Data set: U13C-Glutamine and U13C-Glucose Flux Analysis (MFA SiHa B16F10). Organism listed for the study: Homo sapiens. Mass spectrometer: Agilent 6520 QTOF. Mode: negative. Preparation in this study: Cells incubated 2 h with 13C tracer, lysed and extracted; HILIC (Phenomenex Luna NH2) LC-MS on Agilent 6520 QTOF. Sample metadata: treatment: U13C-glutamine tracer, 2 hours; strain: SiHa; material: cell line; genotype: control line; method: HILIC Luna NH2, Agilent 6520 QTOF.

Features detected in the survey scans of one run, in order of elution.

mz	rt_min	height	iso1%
286.912	21.87	2.4e3	-
285.047	21.87	1.4e3	-
408.820	21.87	1.0e3	-
249.023	21.89	1.2e3	-
612.783	21.90	1.8e3	-
134.935	21.90	1.1e3	-
332.869	21.90	1.1e3	-
157.122	21.90	9.4e2	-
211.914	21.92	1.3e3	-
248.972	21.92	1.0e3	-
159.892	21.92	9.7e2	-
550.187	21.94	1.5e3	-
275.883	21.94	1.4e3	-
176.977	21.95	1.5e3	-
276.929	21.95	1.1e3	-
208.071	21.97	1.2e3	-
193.053	21.99	1.0e3	-
358.880	21.99	9.7e2	-
249.018	22.00	1.2e3	-
416.269	22.00	1.1e3	-
177.036	22.02	1.2e3	-
134.973	22.04	1.3e3	-
168.962	22.04	1.1e3	-
308.077	22.05	2.3e3	-
285.048	22.05	1.7e3	-
254.956	22.05	1.2e3	-
351.860	22.05	9.5e2	-
285.097	22.07	1.3e3	-
198.955	22.07	1.1e3	-
373.863	22.07	9.5e2	-
259.920	22.09	2.0e3	-
595.780	22.09	1.4e3	-
356.991	22.09	1.1e3	-
312.982	22.09	1.1e3	-
248.969	22.10	9.4e2	-
208.934	22.12	2.1e3	-
319.888	22.12	9.6e2	-
580.816	22.14	1.6e3	-
516.804	22.15	1.1e3	-
550.764	22.17	1.4e3	-
